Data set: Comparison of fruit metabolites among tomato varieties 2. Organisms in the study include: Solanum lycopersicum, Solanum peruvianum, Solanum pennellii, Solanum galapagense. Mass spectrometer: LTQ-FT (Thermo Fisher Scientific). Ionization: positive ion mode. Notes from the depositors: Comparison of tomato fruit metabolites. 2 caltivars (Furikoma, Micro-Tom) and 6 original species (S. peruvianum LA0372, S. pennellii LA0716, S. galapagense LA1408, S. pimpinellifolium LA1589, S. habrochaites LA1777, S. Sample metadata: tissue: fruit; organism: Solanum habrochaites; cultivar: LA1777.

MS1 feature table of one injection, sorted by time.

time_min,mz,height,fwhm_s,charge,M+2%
44.21,1120.742,1.1e4,34,-,-
44.24,266.233,2.0e4,17,-,-
44.24,376.050,8.1e3,27,-,-
44.24,761.609,7.4e3,30,-,-
44.27,378.020,6.8e3,7,-,-
44.30,1103.714,1.3e4,18,-,-
44.30,760.527,8.9e3,20,-,-
44.42,1132.748,1.4e4,7,-,-
44.42,761.623,9.6e3,14,-,-
44.48,378.040,4.3e4,13,-,-
44.51,1102.669,6.9e3,27,-,-
44.54,818.417,1.1e4,16,-,-
44.60,786.587,7.5e3,27,-,-
44.63,540.604,1.6e4,14,3,-
44.63,610.217,4.8e3,11,-,-
44.66,812.426,8.8e3,16,-,-
44.69,876.611,2.5e4,27,-,-
44.69,1495.788,1.2e4,16,-,-
44.69,545.948,7.9e3,14,-,-
44.75,522.358,1.5e4,25,-,-
44.75,1124.647,5.8e3,20,-,-
44.78,810.383,1.1e4,43,-,-
44.78,325.322,1.0e4,20,-,-
44.78,239.212,9.1e3,16,-,-
44.81,697.485,1.6e4,55,-,-
44.81,541.274,7.1e3,36,-,-
44.84,284.295,8.4e3,11,-,-
44.87,1367.856,1.6e4,13,-,-
44.87,761.608,8.1e3,14,-,-
44.87,609.241,6.0e3,16,-,-
44.87,1101.662,4.4e3,12,-,-
44.90,266.233,2.2e4,128,-,-
45.02,513.396,1.6e4,34,-,-
45.08,380.045,5.0e3,14,-,-
45.11,381.037,2.6e4,55,-,-
45.11,760.603,1.9e4,20,-,-
45.11,249.206,1.9e4,75,-,-
45.11,811.402,8.4e3,34,-,-
45.14,345.227,3.7e4,11,-,-
45.14,376.023,9.5e3,86,-,-
45.14,1118.688,7.5e3,34,-,-
45.14,378.020,7.0e3,27,-,-
45.14,376.050,6.1e3,34,-,-
45.17,759.558,4.4e4,98,-,-
45.17,609.293,4.2e4,23,-,-
45.17,309.999,2.7e4,30,-,-
45.17,448.307,2.2e4,23,-,-
45.17,1367.858,1.6e4,21,1,-
45.17,1103.710,1.2e4,48,-,-
45.17,327.272,1.2e4,112,-,-
45.17,469.348,1.0e4,12,-,-
45.17,380.041,9.9e3,25,-,-
45.17,1124.646,9.7e3,20,-,-
45.17,1120.739,7.9e3,27,-,-
45.20,724.414,2.6e4,9,-,-
45.20,308.001,2.5e4,57,-,-
45.23,611.277,6.9e3,20,-,-
45.26,279.159,2.1e4,25,-,-
45.26,756.578,1.0e4,12,-,-
45.26,311.995,8.8e3,25,-,-
45.26,1071.865,8.3e3,25,-,-
45.28,378.040,5.3e4,103,1,-
45.28,400.327,1.8e4,16,-,-
45.28,377.047,8.5e3,21,-,-
45.31,705.425,4.8e4,9,-,-
45.31,803.498,4.4e4,9,1,-
45.31,380.029,3.1e4,79,-,-
45.31,821.510,1.6e4,7,-,-
45.31,1010.604,1.4e4,14,-,-
45.31,401.320,1.2e4,27,-,-
45.31,810.437,1.2e4,18,2,-
45.31,810.381,1.1e4,29,-,-
45.31,540.939,1.1e4,11,-,-
45.34,697.485,9.6e3,9,-,-
45.34,610.308,7.9e3,20,-,-
45.34,609.311,7.6e3,28,-,-
45.34,609.241,6.1e3,23,-,-
45.40,242.248,2.3e4,13,-,-
45.40,470.358,9.3e3,18,-,-
45.40,610.263,8.5e3,21,-,-
45.52,787.508,3.1e4,11,-,-
45.52,840.554,1.7e4,11,-,-
45.55,400.330,1.0e4,43,-,-
45.59,761.562,1.1e4,23,-,-
45.59,540.958,8.8e3,22,-,-
45.61,1009.606,2.3e4,47,-,-
45.61,835.539,1.5e4,9,-,-
45.65,381.037,2.6e4,20,-,-
45.65,818.417,1.2e4,25,-,-
45.65,1139.618,8.4e3,36,-,-
45.68,400.317,4.8e4,56,-,-
45.68,308.001,2.2e4,16,-,-
45.68,310.310,1.3e4,9,-,-
45.68,311.995,8.9e3,22,-,-
45.71,760.603,2.0e4,51,-,-
45.71,932.635,1.3e4,35,-,-
45.71,380.043,7.8e3,36,-,-
45.74,469.347,9.2e3,16,-,-
45.74,609.240,9.0e3,9,-,-
45.74,810.939,8.7e3,42,-,-
